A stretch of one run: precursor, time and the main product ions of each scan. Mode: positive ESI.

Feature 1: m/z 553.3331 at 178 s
70.030 7
86.028 6
86.064 5
120.053 5
130.976 7
155.094 7
195.094 4
200.121 33
228.120 7
229.138 86
230.142 15
326.196 100
327.199 19
388.889 8

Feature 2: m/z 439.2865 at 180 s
70.030 33
84.046 5
98.028 9
110.043 7
116.042 4
130.976 7
148.987 10
183.128 71
184.132 8
211.126 41
212.128 7
229.138 100
230.141 8
326.198 9

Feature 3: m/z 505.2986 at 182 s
70.029 24
84.048 9
129.075 10
130.977 8
136.049 69
155.058 14
183.129 11
217.116 17
229.138 100
230.139 9
244.151 14
249.144 18
337.212 11
365.210 8

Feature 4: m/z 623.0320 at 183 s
289.931 8
331.945 14
351.951 10
393.964 25
413.971 14
415.966 15
455.983 21
457.979 6
475.990 23
477.986 41
540.004 100
541.006 10
558.015 34
623.032 88

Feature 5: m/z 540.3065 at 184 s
70.029 26
84.049 16
129.075 25
136.048 11
169.111 33
181.076 11
197.109 14
200.121 26
215.121 48
226.137 18
228.118 11
263.125 100
264.129 28
341.175 10

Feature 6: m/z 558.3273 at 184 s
70.029 10
84.048 6
120.054 4
126.029 5
129.076 5
130.975 4
148.988 5
171.126 8
195.093 7
263.125 100
264.128 14
360.183 96
361.185 20
388.884 4

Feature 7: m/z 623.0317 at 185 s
289.930 6
331.944 13
351.951 9
393.964 24
413.972 15
415.967 13
455.983 20
457.979 6
475.989 23
477.985 38
540.004 100
541.007 8
558.015 32
623.031 81

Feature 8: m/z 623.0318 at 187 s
289.931 8
331.944 12
333.941 5
351.951 9
393.964 24
413.970 15
415.965 14
455.983 21
475.990 22
477.986 37
540.003 100
541.006 9
558.015 32
623.031 85

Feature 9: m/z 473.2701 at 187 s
70.030 27
84.047 6
120.053 14
129.076 9
130.976 9
156.054 7
183.129 5
184.134 5
211.126 6
217.117 35
218.121 7
229.137 100
230.142 26
245.112 14

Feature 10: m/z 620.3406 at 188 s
289.930 5
331.944 12
351.951 9
353.946 6
393.964 20
413.969 13
415.966 12
455.982 19
457.980 6
475.989 22
477.985 41
540.004 100
541.006 14
558.015 32

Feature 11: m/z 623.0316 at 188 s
289.932 7
331.944 12
351.950 7
393.964 21
413.971 13
415.966 11
455.983 19
457.980 6
475.990 21
477.985 40
540.004 100
541.008 9
558.015 32
623.031 89

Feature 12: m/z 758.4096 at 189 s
199.087 12
217.115 22
227.086 32
229.103 8
245.113 13
268.154 7
326.160 9
344.172 100
345.176 17
491.250 9
588.304 32
589.304 12
622.033 7
758.414 8

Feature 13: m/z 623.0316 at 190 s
289.932 7
331.944 12
351.950 9
393.964 24
413.969 14
415.966 14
455.983 21
457.980 7
475.990 23
477.986 38
540.004 100
541.007 9
558.015 33
623.031 87

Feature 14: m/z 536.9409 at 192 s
70.029 23
84.049 24
120.051 17
129.076 36
136.049 18
169.110 30
181.076 15
197.109 19
211.127 16
226.137 32
240.119 18
263.125 100
264.127 29
326.162 17

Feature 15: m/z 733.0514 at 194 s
115.009 8
130.975 17
143.057 3
148.990 11
155.058 4
167.000 6
171.056 3
377.010 29
386.017 3
602.014 4
622.029 41
623.034 6
644.012 100
645.011 10

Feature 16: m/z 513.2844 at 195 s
70.029 11
120.053 9
129.075 8
171.127 28
199.126 11
217.118 14
245.097 100
246.100 12
263.124 10
342.171 26
427.264 14
455.260 25
456.265 13
472.288 12

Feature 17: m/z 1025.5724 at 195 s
342.173 12
373.164 6
455.258 12
472.283 5
583.324 32
584.326 8
653.405 11
682.396 5
781.458 38
782.466 20
827.433 100
828.438 48
829.440 12
1025.574 35

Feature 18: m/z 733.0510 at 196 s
115.008 9
127.060 3
130.975 18
148.989 13
155.056 5
167.000 7
263.126 4
377.011 30
386.016 6
602.023 4
622.032 37
623.031 5
644.010 100
645.013 12

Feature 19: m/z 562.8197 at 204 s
70.029 34
171.126 62
199.089 56
199.125 31
217.116 24
227.086 100
229.101 47
245.112 48
263.125 27
342.172 39
344.173 97
455.261 82
472.286 35
555.323 27

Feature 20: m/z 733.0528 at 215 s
70.029 3
115.008 7
120.053 5
127.058 3
130.976 20
148.988 14
167.000 3
263.125 4
377.007 17
397.021 5
602.019 4
622.026 42
644.009 100
645.014 13

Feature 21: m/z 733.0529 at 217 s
115.009 4
129.075 4
130.975 12
136.050 4
148.987 10
167.000 8
169.111 3
171.054 4
377.008 23
602.019 4
622.027 31
623.030 6
644.010 100
645.013 16

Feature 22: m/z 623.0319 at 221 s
289.931 7
331.944 11
351.950 10
393.964 25
413.970 14
415.966 15
455.982 21
457.979 7
475.990 22
477.986 37
540.004 100
541.006 10
558.015 36
623.032 84

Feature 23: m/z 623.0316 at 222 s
289.931 6
331.944 12
351.952 9
393.964 23
413.971 14
415.966 13
455.983 20
457.979 6
475.990 24
477.986 37
540.004 100
541.005 9
558.014 33
623.031 82

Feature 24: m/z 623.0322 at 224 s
289.931 8
331.943 12
351.952 9
353.947 6
393.963 25
413.970 16
415.966 14
455.983 20
475.990 23
477.985 40
540.004 100
541.006 10
558.014 35
623.031 89

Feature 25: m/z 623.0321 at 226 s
289.931 7
331.944 12
351.951 9
393.963 22
413.970 16
415.966 15
455.983 21
457.979 7
475.989 23
477.986 38
540.004 100
541.006 8
558.014 34
623.032 87

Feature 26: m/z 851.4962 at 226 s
86.063 29
169.112 47
183.128 29
211.126 37
231.154 58
324.217 17
338.126 41
409.205 33
437.198 100
438.201 29
441.302 49
550.288 40
607.318 18
644.010 64

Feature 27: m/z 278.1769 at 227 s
91.022 40
105.040 57
117.042 64
155.062 40
178.056 28
179.064 36
191.065 100
192.071 27
203.067 29
204.074 35
205.082 55
218.091 68
233.116 86
278.177 42

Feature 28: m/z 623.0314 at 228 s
289.930 8
331.943 11
351.951 9
393.963 22
413.971 14
415.965 14
455.982 19
457.979 6
475.989 22
477.986 38
540.004 100
541.009 10
558.015 34
623.031 95

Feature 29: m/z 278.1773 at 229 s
91.022 47
105.040 61
117.042 66
155.062 38
178.056 29
179.064 37
191.065 100
192.071 28
203.067 32
204.074 35
205.082 54
218.091 66
233.116 78
278.177 35

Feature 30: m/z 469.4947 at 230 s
70.030 46
84.048 70
120.051 49
129.075 73
130.976 100
148.988 59
167.001 41
169.114 54
184.969 42
223.032 63
226.137 72
231.108 46
263.123 73
266.146 63

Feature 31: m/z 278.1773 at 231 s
91.022 51
105.040 57
117.042 66
155.062 37
178.057 31
179.064 36
191.065 100
192.071 27
203.067 34
204.074 35
205.082 54
218.091 65
233.116 72
278.177 33

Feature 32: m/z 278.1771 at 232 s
91.022 59
105.040 66
117.042 75
129.043 32
155.061 42
179.064 30
191.065 100
192.071 29
203.066 30
204.075 34
205.083 58
218.091 77
233.116 72
278.177 31

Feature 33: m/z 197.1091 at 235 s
70.030 59
72.045 25
92.988 11
98.029 73
100.043 15
124.085 50
130.973 11
137.045 9
141.114 29
153.042 24
154.050 100
169.111 48
195.093 10
197.108 39

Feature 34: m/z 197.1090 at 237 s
70.030 21
72.046 27
98.029 70
100.044 9
112.000 10
124.084 47
124.991 10
141.114 7
153.041 29
154.051 100
155.055 8
169.111 46
180.079 8
197.108 44

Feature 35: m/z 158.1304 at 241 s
74.975 8
82.946 18
83.982 34
92.988 100
101.995 8
111.999 21
112.962 13
115.025 14
117.028 15
130.039 79
130.976 10
131.046 8
132.053 13
143.047 11

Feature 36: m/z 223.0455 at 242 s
73.012 8
130.974 4
132.987 4
151.000 7
169.013 9
190.981 60
191.983 9
192.979 6
196.955 7
207.014 64
208.015 6
208.993 100
209.994 8
210.991 10

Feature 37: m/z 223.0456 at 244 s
73.012 8
132.988 4
150.999 5
169.013 10
190.981 59
191.982 7
192.979 4
196.956 6
207.014 63
208.015 6
208.994 100
209.993 11
210.991 10
214.969 4

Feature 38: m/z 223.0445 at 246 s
73.012 10
98.943 7
130.974 23
132.989 7
148.985 9
151.000 10
169.013 13
190.981 81
194.977 7
196.955 8
207.013 91
208.994 100
209.993 16
212.988 8

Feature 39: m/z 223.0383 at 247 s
92.988 13
112.962 8
124.991 8
130.973 18
148.986 26
169.013 9
170.991 9
190.982 58
191.978 10
207.013 100
208.994 92
209.994 14
210.992 16
214.969 10

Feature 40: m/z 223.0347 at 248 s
98.946 18
130.974 31
148.989 26
151.000 12
164.965 10
169.013 12
189.002 14
190.980 94
191.982 13
196.955 12
207.013 90
208.993 100
209.992 14
210.988 15

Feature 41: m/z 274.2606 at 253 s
70.030 3
88.043 7
102.061 4
105.039 3
106.055 13
112.962 3
130.976 2
148.988 4
191.067 3
230.234 2
233.118 2
256.248 24
257.252 4
274.260 100

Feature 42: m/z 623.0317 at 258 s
289.931 8
331.944 14
351.952 9
393.964 23
413.971 16
415.966 15
455.983 22
457.980 6
475.990 25
477.985 37
540.004 100
541.006 9
558.015 32
623.031 82

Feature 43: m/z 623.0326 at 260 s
289.932 9
331.945 12
351.950 10
393.963 25
413.971 13
415.967 15
455.983 19
457.980 7
475.989 23
477.986 37
540.004 100
541.005 10
558.016 34
623.032 83

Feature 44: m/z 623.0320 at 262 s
289.932 8
331.944 14
351.950 10
393.964 26
413.972 15
415.968 13
455.982 21
457.979 8
475.991 24
477.986 41
540.004 100
541.006 10
558.015 36
623.032 85

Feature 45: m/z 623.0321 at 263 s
289.931 8
331.944 12
351.951 9
393.963 26
413.971 16
415.967 14
455.982 19
457.979 7
475.990 24
477.986 39
540.004 100
541.005 9
558.014 35
623.031 91

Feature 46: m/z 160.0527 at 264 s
65.968 8
83.981 20
92.988 39
112.000 17
112.962 7
115.026 17
117.028 24
130.039 100
130.975 13
131.045 8
132.054 36
143.047 35
158.037 11
160.053 22

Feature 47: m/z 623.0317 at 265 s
289.931 8
331.944 13
351.951 10
393.963 25
413.971 14
415.966 15
455.984 20
457.979 6
475.991 24
477.985 38
540.005 100
541.008 10
558.016 31
623.032 95

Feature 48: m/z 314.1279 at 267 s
130.974 2
184.092 5
185.094 1
212.089 13
213.095 1
223.031 1
256.250 1
268.083 100
269.087 13
270.092 1
286.094 7

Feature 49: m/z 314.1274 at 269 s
130.973 2
148.988 2
184.091 7
205.020 1
212.090 13
213.090 1
223.032 1
240.084 2
256.248 1
268.083 100
269.086 15
270.088 2
286.095 6

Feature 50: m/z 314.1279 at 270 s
112.961 5
130.978 9
148.988 20
167.003 7
184.090 7
205.020 13
212.088 8
223.027 6
241.000 6
268.082 100
269.087 15
286.095 11

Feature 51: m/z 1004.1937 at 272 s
150.982 4
212.084 20
247.091 7
327.120 10
328.123 10
344.147 100
345.152 13
473.197 6
509.165 6
530.211 4
828.454 5
998.542 6
1004.195 5

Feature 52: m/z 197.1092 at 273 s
70.030 44
72.046 13
92.988 8
98.029 59
100.045 11
111.997 7
124.085 48
137.045 8
141.112 10
153.041 10
154.050 100
155.048 7
169.111 39
197.109 38

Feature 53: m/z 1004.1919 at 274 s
87.021 5
120.051 7
212.083 22
299.123 4
327.120 18
328.123 4
344.146 100
345.151 15
509.174 5
608.236 8
644.259 5
883.415 7
1004.198 6

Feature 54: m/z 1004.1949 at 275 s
84.047 5
166.031 5
184.085 5
212.084 14
247.086 7
327.119 17
328.128 7
344.149 100
345.152 15
399.176 5
481.170 5
509.172 10
644.266 7
1004.190 10

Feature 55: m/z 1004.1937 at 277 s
102.025 4
130.977 4
212.086 16
230.058 4
247.089 14
327.121 16
344.146 100
345.150 25
346.155 7
362.092 4
482.180 4
509.167 8
608.231 4
644.262 12

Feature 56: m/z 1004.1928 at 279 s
150.985 6
168.998 7
184.091 4
212.084 22
247.087 11
311.098 4
327.121 23
344.147 100
345.146 17
346.158 4
509.171 7
644.276 7
1004.187 11

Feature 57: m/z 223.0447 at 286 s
73.011 4
112.962 4
130.976 4
148.989 8
150.999 8
169.012 14
190.981 80
191.980 8
192.977 8
207.014 61
208.014 9
208.993 100
209.992 15
210.992 9

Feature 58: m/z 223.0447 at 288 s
73.011 6
130.974 12
151.000 12
169.012 14
189.001 6
190.981 70
191.982 10
192.981 7
196.956 10
198.972 6
207.013 74
208.993 100
209.995 16
210.993 12

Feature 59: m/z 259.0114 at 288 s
86.943 6
98.945 4
100.962 4
107.019 4
112.964 4
118.974 6
130.974 100
131.978 4
148.987 65
166.956 7
167.001 21
184.967 5
197.107 6
223.033 6

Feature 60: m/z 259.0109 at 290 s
98.944 6
100.959 5
112.962 12
118.973 7
130.975 100
134.973 5
148.988 65
166.960 7
167.000 23
169.113 4
184.966 8
197.108 6

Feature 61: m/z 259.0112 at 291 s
82.947 6
98.032 4
98.944 8
100.962 6
107.019 5
112.962 14
116.958 4
130.975 100
134.970 6
136.048 4
148.988 69
166.955 5
167.000 25
197.108 5

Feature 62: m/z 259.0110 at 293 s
98.945 15
112.960 11
116.959 5
130.975 100
134.967 4
148.988 76
166.955 9
167.000 30
223.035 7

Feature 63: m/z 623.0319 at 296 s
289.930 7
331.945 11
351.951 9
393.964 24
413.970 13
415.966 13
455.982 19
457.978 5
475.989 22
477.985 38
540.004 100
541.006 9
558.015 30
623.033 79

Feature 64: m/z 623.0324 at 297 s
289.931 7
331.944 12
351.951 9
393.964 25
413.971 14
415.966 14
455.984 19
457.978 7
475.990 22
477.986 38
540.004 100
541.004 10
558.015 31
623.031 83

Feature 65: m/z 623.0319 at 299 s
289.931 7
331.945 12
351.952 10
393.963 24
413.970 15
415.966 14
455.983 21
457.978 6
475.990 23
477.986 37
540.004 100
541.006 9
558.015 33
623.031 80

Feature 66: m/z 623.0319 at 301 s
289.931 8
331.944 13
351.951 11
393.964 25
413.971 16
415.967 14
455.982 20
457.978 7
475.990 24
477.985 42
540.004 100
541.008 9
558.015 36
623.032 87

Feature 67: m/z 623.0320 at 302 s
289.931 7
331.944 13
351.951 10
393.963 22
413.971 14
415.966 13
455.983 20
457.977 6
475.990 22
477.985 37
540.004 100
541.007 10
558.017 33
623.031 83

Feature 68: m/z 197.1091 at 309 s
70.030 69
72.047 15
94.034 5
98.029 80
99.032 6
100.048 15
107.032 5
124.085 45
141.113 22
153.042 20
154.051 100
155.053 7
169.111 31
197.108 37

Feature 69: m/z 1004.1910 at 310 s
121.055 5
168.995 5
184.090 7
201.103 5
212.083 13
247.085 8
327.121 21
344.147 100
345.150 15
346.148 5
509.166 6
510.165 5
644.267 9
1004.194 6

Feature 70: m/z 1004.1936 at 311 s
212.084 14
212.108 5
247.091 13
327.120 15
344.147 100
345.152 22

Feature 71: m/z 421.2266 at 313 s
98.945 13
112.964 9
130.974 100
146.959 28
148.988 66
167.002 29
187.007 10
203.024 11
211.126 18
221.038 43
321.132 68
393.965 15
413.971 19
421.224 87

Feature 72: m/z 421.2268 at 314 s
82.947 17
112.961 14
130.974 73
146.958 45
148.989 100
166.999 38
221.039 34
267.933 13
289.931 14
321.134 52
322.134 17
413.975 14
415.964 16
421.226 88

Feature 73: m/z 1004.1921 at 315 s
168.996 7
184.086 4
212.085 16
247.092 7
327.121 18
344.148 100
345.151 18
346.156 7
608.238 5
644.261 5
743.341 7
1004.182 5

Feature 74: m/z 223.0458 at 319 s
132.988 5
148.992 5
150.999 5
169.012 5
170.993 6
178.944 5
180.958 4
190.980 51
191.980 5
207.014 60
208.019 5
208.994 100
209.993 11
210.987 8

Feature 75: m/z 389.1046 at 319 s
149.021 8
167.033 10
207.014 18
208.014 5
223.047 38
224.047 6
225.026 100
226.027 23
227.021 8
281.038 9
283.019 6
299.049 31
300.051 9
301.048 6

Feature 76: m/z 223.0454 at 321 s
98.944 6
130.976 7
169.010 6
178.948 6
190.981 51
191.982 7
192.973 8
196.954 16
207.013 73
208.016 8
208.993 100
209.993 9
210.993 6
214.965 6

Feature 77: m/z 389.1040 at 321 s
149.020 8
167.032 11
207.013 20
208.015 4
223.046 36
224.047 6
225.026 100
226.026 22
227.022 13
281.036 9
283.020 7
299.050 34
300.053 8
301.048 7

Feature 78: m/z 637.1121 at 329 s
197.112 4
621.150 5
637.109 100

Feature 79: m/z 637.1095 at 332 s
233.111 4
283.251 4
635.243 11
635.301 14
637.108 100

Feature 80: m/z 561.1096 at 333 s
559.146 4
561.109 100

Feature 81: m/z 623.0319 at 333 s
289.931 9
331.943 12
351.952 9
393.962 22
413.971 17
415.967 14
455.983 19
457.979 7
475.989 23
477.985 39
540.004 100
541.005 8
558.016 31
623.032 78

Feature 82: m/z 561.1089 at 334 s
263.126 4
559.128 4
561.108 100

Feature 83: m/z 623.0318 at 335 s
289.931 9
331.944 12
351.951 9
393.964 26
413.971 17
415.967 15
455.984 21
457.979 7
475.990 22
477.985 41
540.004 100
541.006 10
558.014 34
623.032 86

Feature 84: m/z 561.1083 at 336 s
357.055 4
360.190 4
411.084 4
559.132 14
559.284 4
561.107 100

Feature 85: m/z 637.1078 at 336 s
360.013 2
589.294 4
619.101 3
620.100 4
635.305 12
637.109 100

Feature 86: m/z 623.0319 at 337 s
289.932 9
331.945 13
351.952 10
393.965 23
413.972 14
415.967 16
455.984 20
457.979 8
475.990 21
477.986 39
540.004 100
541.008 10
558.014 33
623.032 89

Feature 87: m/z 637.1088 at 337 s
635.308 9
637.106 100

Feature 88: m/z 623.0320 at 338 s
289.931 7
331.944 14
351.951 11
393.964 25
413.970 15
415.967 15
455.983 22
457.979 6
475.989 23
477.986 38
540.005 100
541.007 9
558.015 32
623.031 87

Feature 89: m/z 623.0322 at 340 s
289.930 8
331.944 15
351.951 9
393.963 24
413.971 15
415.966 14
455.981 21
457.979 7
475.990 23
477.985 40
540.004 100
541.008 10
558.014 35
623.031 87

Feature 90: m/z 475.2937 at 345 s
142.990 3
174.993 4
223.048 5
225.026 6
251.032 100
252.035 14
253.040 2
281.033 3
299.049 7
307.098 91
308.100 22
363.163 60
364.166 23
419.231 6

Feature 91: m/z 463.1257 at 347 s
207.014 18
223.047 57
224.048 13
225.026 95
226.027 21
227.022 10
281.038 28
282.039 10
283.019 10
284.997 14
299.050 100
300.051 33
301.048 17
355.060 9

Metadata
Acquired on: impact HD
Preparation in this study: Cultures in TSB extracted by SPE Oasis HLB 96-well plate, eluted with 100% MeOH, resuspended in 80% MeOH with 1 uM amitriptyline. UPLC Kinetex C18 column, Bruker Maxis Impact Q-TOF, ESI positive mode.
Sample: run type: pooled QC
Study: Human Skin Microbiome Isolates
